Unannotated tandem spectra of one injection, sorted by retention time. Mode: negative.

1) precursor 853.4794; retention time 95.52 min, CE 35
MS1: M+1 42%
m/z (Th) | Int.
--- | ---
299.253 | 4
308.284 | 7
550.986 | 4
570.132 | 7
600.906 | 14
609.286 | 7
614.228 | 2
615.136 | 6
616.153 | 2
631.559 | 11
659.722 | 3
669.531 | 3
708.670 | 6
739.495 | 11
753.324 | 8
764.452 | 12
784.336 | 8
785.834 | 5
791.471 | 5
806.623 | 40
807.495 | 100
808.558 | 9
809.290 | 19
809.976 | 8
812.963 | 25
819.224 | 4
834.932 | 42
835.603 | 6

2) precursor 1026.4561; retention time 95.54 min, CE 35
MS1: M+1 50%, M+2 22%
m/z (Th) | Int.
--- | ---
449.063 | 13
470.278 | 5
472.728 | 5
506.068 | 8
524.628 | 16
542.061 | 37
601.573 | 19
686.433 | 12
689.235 | 19
715.568 | 12
722.845 | 51
740.681 | 27
741.572 | 13
757.908 | 31
766.259 | 7
767.051 | 5
782.628 | 5
784.388 | 32
785.362 | 43
846.498 | 20
946.805 | 9
956.864 | 10
962.961 | 100
982.984 | 12
991.722 | 21
995.113 | 14
998.384 | 10
1009.416 | 39

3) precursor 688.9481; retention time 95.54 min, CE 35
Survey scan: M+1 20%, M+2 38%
m/z (Th) | Int.
--- | ---
281.067 | 3
282.245 | 3
381.041 | 3
474.228 | 3
581.052 | 100
620.045 | 2
642.631 | 29
644.532 | 3
645.611 | 2
671.321 | 3

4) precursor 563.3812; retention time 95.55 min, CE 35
m/z (Th) | Int.
--- | ---
269.013 | 100
270.195 | 8
310.980 | 6
391.231 | 2
425.248 | 4
431.257 | 16
432.260 | 3
443.322 | 4
517.155 | 6

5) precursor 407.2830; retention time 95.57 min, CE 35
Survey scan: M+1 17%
m/z (Th) | Int.
--- | ---
343.291 | 7
389.339 | 100

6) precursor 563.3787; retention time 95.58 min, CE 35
m/z (Th) | Int.
--- | ---
269.073 | 100
270.208 | 6
311.198 | 4
413.246 | 4
425.411 | 6
431.124 | 18
432.249 | 2
443.226 | 7
517.027 | 10
545.397 | 2

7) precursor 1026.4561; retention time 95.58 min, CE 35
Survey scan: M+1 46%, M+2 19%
m/z (Th) | Int.
--- | ---
452.500 | 38
524.438 | 24
542.112 | 18
543.102 | 52
648.531 | 16
652.463 | 20
682.529 | 6
686.445 | 26
741.561 | 33
749.388 | 11
767.349 | 13
784.391 | 16
785.598 | 7
925.484 | 17
962.994 | 100
965.682 | 23
981.323 | 27
991.114 | 46
1004.893 | 81
1007.486 | 26
1009.519 | 37

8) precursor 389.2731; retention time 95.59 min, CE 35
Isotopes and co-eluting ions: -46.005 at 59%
m/z (Th) | Int.
--- | ---
371.320 | 100
372.378 | 11
373.381 | 14

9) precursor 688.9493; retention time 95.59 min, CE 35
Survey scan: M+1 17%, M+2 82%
m/z (Th) | Int.
--- | ---
269.066 | 3
280.808 | 2
331.252 | 3
381.085 | 6
492.897 | 3
509.280 | 4
581.056 | 100
626.679 | 2
642.753 | 47
644.382 | 3
645.829 | 3
652.579 | 3
670.390 | 9
679.986 | 2

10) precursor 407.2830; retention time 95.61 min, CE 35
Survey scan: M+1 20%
m/z (Th) | Int.
--- | ---
343.348 | 10
389.340 | 100

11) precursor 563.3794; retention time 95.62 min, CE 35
m/z (Th) | Int.
--- | ---
269.147 | 100
270.072 | 6
311.175 | 2
391.303 | 2
409.425 | 2
431.252 | 18
432.384 | 3
443.263 | 3
516.733 | 3
545.321 | 4

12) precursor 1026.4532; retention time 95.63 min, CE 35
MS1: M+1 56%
m/z (Th) | Int.
--- | ---
381.983 | 12
507.082 | 21
524.167 | 43
683.763 | 42
695.473 | 57
696.413 | 29
726.551 | 47
740.240 | 76
741.390 | 30
758.905 | 21
761.449 | 15
773.687 | 35
784.328 | 29
785.492 | 21
816.429 | 92
834.941 | 22
845.524 | 25
910.627 | 20
934.750 | 23
953.942 | 56
963.225 | 100
973.521 | 48
981.712 | 56
983.496 | 96
997.522 | 62
1000.183 | 17
1008.958 | 56
1012.221 | 17

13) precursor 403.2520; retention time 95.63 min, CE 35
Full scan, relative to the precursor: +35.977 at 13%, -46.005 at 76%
m/z (Th) | Int.
--- | ---
134.938 | 4
153.013 | 4
218.964 | 4
245.131 | 3
275.300 | 3
309.344 | 7
311.295 | 3
332.161 | 4
339.348 | 32
341.288 | 13
357.440 | 2
359.382 | 52
367.446 | 5
369.295 | 3
375.203 | 5
383.718 | 7
384.741 | 6
385.447 | 100
388.997 | 5

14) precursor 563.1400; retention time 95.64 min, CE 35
m/z (Th) | Int.
--- | ---
269.157 | 100
310.969 | 4
411.205 | 2
415.373 | 2
431.177 | 23
443.126 | 3
517.246 | 3
546.046 | 2

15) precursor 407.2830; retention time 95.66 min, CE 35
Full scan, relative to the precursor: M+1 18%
m/z (Th) | Int.
--- | ---
343.408 | 8
389.380 | 100

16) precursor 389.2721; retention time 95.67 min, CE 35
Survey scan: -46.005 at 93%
m/z (Th) | Int.
--- | ---
371.337 | 100
372.393 | 11
373.373 | 12

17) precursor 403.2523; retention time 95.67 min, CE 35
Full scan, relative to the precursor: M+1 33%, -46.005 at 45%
m/z (Th) | Int.
--- | ---
147.941 | 5
149.055 | 12
152.980 | 5
163.091 | 4
221.073 | 3
247.178 | 7
250.128 | 5
255.026 | 8
278.246 | 4
311.305 | 3
317.187 | 3
339.361 | 36
341.323 | 6
343.190 | 3
345.119 | 5
357.003 | 22
359.312 | 29
360.042 | 6
366.831 | 4
368.435 | 3
369.260 | 3
371.389 | 5
375.096 | 18
383.200 | 3
384.208 | 15
385.235 | 100
387.392 | 59
389.231 | 7

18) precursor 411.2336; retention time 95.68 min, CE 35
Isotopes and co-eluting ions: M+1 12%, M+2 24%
m/z (Th) | Int.
--- | ---
156.950 | 9
158.996 | 3
204.978 | 3
213.002 | 11
217.186 | 4
243.178 | 6
263.284 | 4
272.224 | 2
273.114 | 2
297.168 | 3
313.202 | 3
320.181 | 3
339.340 | 100
340.358 | 17
341.778 | 2
343.326 | 6
349.127 | 10
353.203 | 11
357.658 | 26
365.151 | 13
367.146 | 59
368.809 | 3
383.465 | 4
391.382 | 5
392.383 | 34
393.464 | 27
395.329 | 32

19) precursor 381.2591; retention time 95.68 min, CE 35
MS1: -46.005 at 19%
m/z (Th) | Int.
--- | ---
118.960 | 8
188.179 | 7
219.160 | 8
227.039 | 10
231.106 | 3
233.226 | 5
237.083 | 8
262.997 | 10
285.190 | 3
287.103 | 9
307.182 | 14
309.232 | 7
319.172 | 11
321.254 | 31
323.399 | 6
327.045 | 10
335.267 | 8
337.091 | 69
339.306 | 19
343.275 | 4
345.063 | 4
349.143 | 11
353.939 | 10
361.084 | 17
363.298 | 100
364.268 | 13
366.158 | 19
371.066 | 29

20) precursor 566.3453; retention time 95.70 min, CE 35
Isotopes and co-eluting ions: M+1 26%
m/z (Th) | Int.
--- | ---
506.405 | 100
547.974 | 3

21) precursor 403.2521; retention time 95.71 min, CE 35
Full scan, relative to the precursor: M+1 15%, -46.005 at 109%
m/z (Th) | Int.
--- | ---
149.137 | 3
151.027 | 2
152.882 | 6
234.991 | 4
289.236 | 3
292.292 | 3
301.317 | 2
309.211 | 4
325.282 | 7
339.161 | 15
357.317 | 43
359.404 | 18
385.341 | 83
387.469 | 100

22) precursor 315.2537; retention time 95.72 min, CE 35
m/z (Th) | Int.
--- | ---
231.115 | 4
253.307 | 41
255.236 | 28
259.166 | 2
271.114 | 10
283.307 | 28
297.253 | 100
299.805 | 2

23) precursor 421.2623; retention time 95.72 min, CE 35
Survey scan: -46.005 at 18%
m/z (Th) | Int.
--- | ---
163.012 | 10
173.165 | 3
198.026 | 10
199.146 | 6
213.058 | 4
235.148 | 3
246.997 | 3
252.972 | 10
260.931 | 12
265.077 | 4
290.122 | 3
299.206 | 4
325.348 | 24
327.169 | 5
333.236 | 15
352.232 | 5
353.072 | 21
369.350 | 13
371.382 | 4
375.089 | 63
376.199 | 17
377.314 | 45
385.304 | 4
388.981 | 12
393.069 | 6
403.350 | 100
405.999 | 10
415.265 | 4

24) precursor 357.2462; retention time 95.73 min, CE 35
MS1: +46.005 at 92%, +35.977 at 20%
m/z (Th) | Int.
--- | ---
185.061 | 3
187.100 | 7
199.137 | 3
215.051 | 3
229.074 | 3
245.216 | 2
255.296 | 4
257.308 | 7
269.299 | 2
271.145 | 11
273.165 | 3
283.220 | 3
285.137 | 9
297.372 | 3
321.379 | 2
339.259 | 100
341.343 | 15

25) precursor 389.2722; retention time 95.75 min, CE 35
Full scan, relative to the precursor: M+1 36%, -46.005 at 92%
m/z (Th) | Int.
--- | ---
343.241 | 3
371.316 | 100
372.335 | 12
373.350 | 13

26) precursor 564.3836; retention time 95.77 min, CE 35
m/z (Th) | Int.
--- | ---
214.230 | 7
269.277 | 100
270.163 | 92
283.278 | 5
312.199 | 5
325.333 | 10
334.163 | 9
410.403 | 11
413.356 | 7
414.127 | 11
425.130 | 10
426.197 | 22
431.322 | 9
432.077 | 12
436.067 | 4
444.162 | 10
444.790 | 21
476.219 | 5
488.578 | 6
491.023 | 15
494.254 | 9
504.400 | 36
516.306 | 7
518.052 | 22
536.638 | 21
545.944 | 11
546.897 | 14
549.508 | 8

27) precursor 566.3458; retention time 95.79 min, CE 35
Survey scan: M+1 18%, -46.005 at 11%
m/z (Th) | Int.
--- | ---
506.418 | 100
548.266 | 3

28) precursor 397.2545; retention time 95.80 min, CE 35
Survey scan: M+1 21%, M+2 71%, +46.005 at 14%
m/z (Th) | Int.
--- | ---
144.843 | 9
197.208 | 2
265.240 | 2
279.125 | 2
323.340 | 4
325.262 | 31
329.378 | 3
331.133 | 3
333.383 | 7
335.157 | 7
339.173 | 3
341.174 | 2
343.238 | 100
353.081 | 16
353.750 | 10
359.055 | 3
369.383 | 2
371.168 | 7
377.192 | 7
378.307 | 12
379.209 | 64
380.058 | 5
383.015 | 3
391.368 | 5

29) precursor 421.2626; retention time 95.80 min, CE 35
m/z (Th) | Int.
--- | ---
152.880 | 4
177.831 | 4
227.238 | 6
241.096 | 4
259.115 | 6
267.005 | 6
269.028 | 5
295.235 | 6
315.282 | 6
319.138 | 4
319.740 | 12
333.098 | 35
333.840 | 27
339.335 | 37
349.130 | 13
351.142 | 35
353.142 | 47
357.269 | 23
363.422 | 8
375.085 | 98
375.929 | 6
377.295 | 40
385.298 | 13
389.111 | 17
393.398 | 9
402.188 | 4
403.202 | 100
406.250 | 16

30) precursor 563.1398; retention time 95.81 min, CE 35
m/z (Th) | Int.
--- | ---
225.218 | 2
269.027 | 100
311.045 | 2
431.276 | 25
443.344 | 7
517.341 | 3
518.712 | 4
545.686 | 4

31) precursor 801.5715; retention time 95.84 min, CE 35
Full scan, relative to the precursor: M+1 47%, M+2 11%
m/z (Th) | Int.
--- | ---
255.319 | 28
431.442 | 4
481.423 | 4
491.256 | 16
517.104 | 10
562.479 | 2
630.123 | 2
630.824 | 2
658.316 | 2
716.562 | 3
717.471 | 3
728.901 | 4
755.207 | 100
757.659 | 5
783.240 | 14
784.855 | 5

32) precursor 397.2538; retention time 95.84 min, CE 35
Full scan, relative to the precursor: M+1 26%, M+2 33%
m/z (Th) | Int.
--- | ---
151.147 | 3
195.126 | 6
206.988 | 5
209.230 | 5
215.129 | 18
218.922 | 5
251.007 | 3
254.053 | 6
282.249 | 9
297.044 | 9
303.043 | 12
309.243 | 8
325.286 | 37
327.206 | 10
335.269 | 5
338.971 | 6
341.753 | 24
343.366 | 98
353.189 | 64
355.169 | 4
361.236 | 28
362.108 | 6
369.305 | 5
377.314 | 4
379.210 | 100
380.148 | 11
381.255 | 2
393.289 | 3

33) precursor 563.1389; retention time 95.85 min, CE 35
m/z (Th) | Int.
--- | ---
255.253 | 2
269.085 | 100
431.269 | 19
443.088 | 4
544.989 | 5

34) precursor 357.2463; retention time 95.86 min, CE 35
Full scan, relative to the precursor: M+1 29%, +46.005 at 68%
m/z (Th) | Int.
--- | ---
136.967 | 2
172.975 | 3
201.169 | 5
203.112 | 3
215.187 | 3
229.116 | 14
231.027 | 4
243.176 | 4
269.204 | 7
271.135 | 6
273.184 | 4
284.761 | 3
297.301 | 3
323.280 | 8
339.313 | 100
341.349 | 32
342.175 | 3

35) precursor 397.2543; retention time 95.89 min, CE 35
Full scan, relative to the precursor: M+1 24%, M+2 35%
m/z (Th) | Int.
--- | ---
123.101 | 6
162.927 | 11
187.154 | 7
189.200 | 11
195.039 | 16
212.090 | 6
229.276 | 12
241.218 | 3
246.124 | 19
247.191 | 9
256.242 | 2
275.282 | 5
285.133 | 12
307.370 | 5
310.936 | 3
313.144 | 7
317.163 | 12
325.402 | 58
335.107 | 19
341.396 | 12
343.347 | 91
351.945 | 9
355.150 | 3
358.917 | 11
362.021 | 13
377.253 | 7
379.014 | 100
379.963 | 16

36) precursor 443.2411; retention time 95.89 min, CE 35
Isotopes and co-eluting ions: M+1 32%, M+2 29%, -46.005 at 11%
m/z (Th) | Int.
--- | ---
175.914 | 16
178.963 | 11
231.158 | 11
237.001 | 18
243.251 | 15
261.163 | 37
293.030 | 35
324.286 | 19
337.279 | 16
351.319 | 32
353.272 | 35
355.326 | 36
359.239 | 17
363.304 | 13
368.264 | 17
380.714 | 13
387.396 | 100
388.240 | 29
389.281 | 57
393.028 | 19
397.136 | 52
398.189 | 19
407.210 | 32
409.260 | 12
413.384 | 23
415.685 | 10
424.821 | 59
434.497 | 13

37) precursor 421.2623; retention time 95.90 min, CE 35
m/z (Th) | Int.
--- | ---
175.165 | 6
194.059 | 9
215.054 | 6
227.075 | 21
249.982 | 11
262.272 | 9
267.177 | 5
293.084 | 5
299.009 | 10
307.886 | 7
324.193 | 4
331.312 | 6
333.238 | 47
341.288 | 16
351.117 | 9
353.018 | 49
359.155 | 16
375.046 | 69
375.902 | 9
377.137 | 47
385.333 | 25
389.692 | 7
392.173 | 19
393.353 | 19
393.986 | 16
403.447 | 100
405.085 | 7
414.331 | 19

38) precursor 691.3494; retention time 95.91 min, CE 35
m/z (Th) | Int.
--- | ---
268.222 | 24
277.129 | 16
293.254 | 20
311.150 | 13
318.185 | 28
380.982 | 33
409.424 | 23
435.515 | 21
439.502 | 21
449.237 | 22
479.112 | 16
517.295 | 15
567.475 | 13
569.557 | 13
573.455 | 62
575.506 | 16
582.199 | 13
591.381 | 20
603.396 | 17
621.108 | 16
629.435 | 56
644.790 | 69
645.636 | 34
647.022 | 100
648.003 | 23
649.808 | 36
672.537 | 54
673.469 | 40

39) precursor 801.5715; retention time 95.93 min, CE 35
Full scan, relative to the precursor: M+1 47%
m/z (Th) | Int.
--- | ---
255.279 | 29
281.336 | 100
442.210 | 2
455.495 | 3
461.251 | 4
470.463 | 4
471.410 | 4
491.201 | 26
517.421 | 11
586.583 | 3
655.427 | 3
658.294 | 2
677.667 | 2
699.520 | 3
739.582 | 3
755.280 | 96
757.343 | 6
765.248 | 2
781.042 | 2
782.864 | 5
783.529 | 4

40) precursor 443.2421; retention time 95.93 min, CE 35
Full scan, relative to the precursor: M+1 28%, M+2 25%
m/z (Th) | Int.
--- | ---
190.078 | 4
195.056 | 5
205.120 | 6
225.085 | 10
235.230 | 4
259.206 | 5
286.810 | 5
291.131 | 5
293.064 | 8
301.035 | 6
317.269 | 6
335.326 | 8
339.385 | 9
348.824 | 8
351.379 | 12
353.274 | 48
369.204 | 10
371.792 | 6
387.364 | 100
389.358 | 13
397.367 | 8
398.248 | 11
399.262 | 11
407.377 | 28
413.168 | 18
413.834 | 7
424.722 | 14
425.431 | 29

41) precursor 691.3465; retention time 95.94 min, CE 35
m/z (Th) | Int.
--- | ---
312.263 | 52
319.078 | 12
341.405 | 20
415.350 | 19
449.528 | 49
452.268 | 20
457.700 | 30
493.317 | 28
538.183 | 59
563.323 | 13
583.202 | 16
587.855 | 64
603.034 | 12
606.821 | 55
610.550 | 46
613.824 | 100
615.680 | 24
621.735 | 12
629.723 | 31
644.783 | 57
645.755 | 64
646.739 | 15
647.518 | 84
654.503 | 39
655.564 | 33
659.529 | 27
672.871 | 62
673.803 | 32

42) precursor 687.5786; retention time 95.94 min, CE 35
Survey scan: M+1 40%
m/z (Th) | Int.
--- | ---
255.251 | 10
279.233 | 10
311.131 | 7
357.101 | 4
432.888 | 2
455.366 | 4
463.289 | 4
515.271 | 11
539.814 | 6
548.693 | 6
571.399 | 3
585.474 | 11
595.158 | 4
599.288 | 8
602.924 | 5
623.105 | 3
625.247 | 9
626.622 | 2
627.366 | 3
641.185 | 19
641.852 | 100
643.480 | 17
652.073 | 5
668.326 | 3
669.465 | 28
670.284 | 4
672.457 | 7
677.580 | 10

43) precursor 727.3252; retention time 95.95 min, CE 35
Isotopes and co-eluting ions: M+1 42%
m/z (Th) | Int.
--- | ---
239.032 | 15
277.101 | 10
279.225 | 10
297.024 | 14
375.344 | 12
403.311 | 10
433.145 | 8
446.270 | 14
447.333 | 13
460.318 | 15
499.599 | 11
506.364 | 9
520.464 | 7
549.483 | 8
551.247 | 17
554.737 | 20
557.268 | 15
575.216 | 10
624.968 | 100
646.586 | 13
652.414 | 10
654.722 | 10
655.686 | 14
665.822 | 15
683.417 | 36
686.998 | 15
709.455 | 57
724.391 | 8

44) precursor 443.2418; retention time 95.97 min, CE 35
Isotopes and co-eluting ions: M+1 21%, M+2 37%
m/z (Th) | Int.
--- | ---
167.068 | 9
190.017 | 9
254.975 | 7
260.978 | 37
269.156 | 11
289.885 | 15
291.315 | 49
292.924 | 64
295.340 | 9
313.218 | 24
326.147 | 26
329.256 | 23
337.304 | 8
339.190 | 23
353.316 | 25
354.962 | 20
372.883 | 8
375.157 | 10
383.369 | 14
388.366 | 23
389.406 | 75
399.297 | 50
400.264 | 28
407.437 | 51
414.319 | 7
424.981 | 100
425.780 | 29
428.310 | 7

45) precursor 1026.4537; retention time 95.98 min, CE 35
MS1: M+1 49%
m/z (Th) | Int.
--- | ---
290.134 | 17
365.433 | 42
444.195 | 28
459.395 | 16
470.191 | 16
524.186 | 12
542.387 | 18
650.439 | 17
695.461 | 29
740.589 | 16
748.315 | 32
755.862 | 8
784.268 | 100
868.560 | 32
897.063 | 34
953.829 | 67
963.872 | 25
972.594 | 30
982.431 | 23
991.022 | 17
999.654 | 26
1008.237 | 14
1008.988 | 24
1017.673 | 19

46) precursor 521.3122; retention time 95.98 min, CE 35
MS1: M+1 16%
m/z (Th) | Int.
--- | ---
175.002 | 3
361.398 | 13
415.413 | 4
429.359 | 59
447.424 | 100
467.416 | 10
477.563 | 3
503.286 | 15
504.417 | 3
505.492 | 4
506.471 | 3

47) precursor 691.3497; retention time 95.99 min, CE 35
m/z (Th) | Int.
--- | ---
238.246 | 19
326.208 | 15
351.280 | 9
376.298 | 13
382.224 | 13
411.307 | 16
420.266 | 12
426.246 | 16
460.295 | 18
463.365 | 17
483.887 | 11
495.658 | 10
505.555 | 10
524.355 | 24
545.335 | 16
571.827 | 13
581.107 | 17
591.328 | 13
593.630 | 15
613.596 | 19
631.406 | 30
633.481 | 12
644.257 | 29
646.887 | 14
653.005 | 29
654.881 | 49
659.943 | 20
672.930 | 100

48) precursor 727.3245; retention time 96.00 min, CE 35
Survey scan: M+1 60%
m/z (Th) | Int.
--- | ---
294.095 | 13
295.293 | 20
326.252 | 15
421.368 | 18
427.456 | 15
433.436 | 11
456.389 | 24
517.523 | 13
561.856 | 17
569.176 | 12
573.619 | 19
581.232 | 9
622.663 | 19
624.826 | 13
658.473 | 9
664.592 | 26
673.440 | 18
680.532 | 29
682.324 | 24
683.574 | 26
691.242 | 28
695.603 | 10
708.568 | 42
709.459 | 100
710.081 | 23
711.418 | 11
712.887 | 28
719.197 | 10

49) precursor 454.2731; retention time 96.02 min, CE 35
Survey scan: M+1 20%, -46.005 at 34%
m/z (Th) | Int.
--- | ---
407.658 | 14
408.362 | 100
435.877 | 4

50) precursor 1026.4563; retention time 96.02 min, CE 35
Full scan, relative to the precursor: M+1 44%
m/z (Th) | Int.
--- | ---
346.312 | 11
390.383 | 7
470.073 | 7
488.205 | 17
505.605 | 5
506.580 | 15
509.267 | 5
542.357 | 12
598.321 | 12
621.585 | 7
704.410 | 11
729.228 | 15
731.266 | 17
740.491 | 52
744.224 | 4
784.440 | 100
842.817 | 6
887.522 | 7
900.734 | 6
954.244 | 22
982.341 | 22
1008.317 | 49
1010.022 | 26

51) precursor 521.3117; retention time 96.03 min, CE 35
m/z (Th) | Int.
--- | ---
175.182 | 4
429.453 | 60
447.444 | 100
467.275 | 6
502.382 | 5
503.388 | 8
504.498 | 7
505.336 | 3

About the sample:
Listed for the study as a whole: Petroselinum crispum, blank sample
Acquired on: LTQ-FT (Thermo Fisher Scientific)
Sample: cultivar: Paramount; tissue: root; organism: Petroselinum crispum
Title: LC-MS analysis of parsley
